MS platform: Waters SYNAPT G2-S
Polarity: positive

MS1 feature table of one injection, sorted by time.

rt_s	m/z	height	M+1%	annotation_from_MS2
393	205.088	6.0e3	-
393	427.195	5.8e3	-
393	251.180	5.6e3	-
393	349.199	5.4e3	-
393	155.086	5.4e3	-
393	481.203	5.3e3	-
393	411.235	4.5e3	-
393	201.164	4.5e3	-
393	219.138	4.4e3	-
393	267.123	4.3e3	-
393	153.069	4.2e3	-
397	356.243	1.4e5	19
397	330.227	7.3e4	-
397	439.193	1.7e4	24
397	437.178	1.1e4	25
397	400.269	8.9e3	-
397	425.178	8.5e3	-
397	239.164	6.5e3	-
397	265.141	6.4e3	-
397	261.147	6.2e3	-
397	293.174	5.9e3	-
397	277.216	5.8e3	-
397	231.140	4.2e3	-
397	247.169	4.1e3	-
397	135.117	3.8e3	-
397	249.148	3.6e3	-
401	312.217	5.0e5	16	C17H30NO4+
401	451.193	6.2e4	-
401	430.294	2.2e4	29
401	253.143	1.7e4	-
401	450.215	1.5e4	-
401	163.076	8.7e3	-
401	233.117	8.0e3	-
401	235.169	7.0e3	-
401	215.106	6.3e3	-
401	263.163	4.9e3	-
401	339.178	4.7e3	-
401	245.153	4.6e3	-
401	411.199	3.7e3	-
405	412.057	5.1e5	-
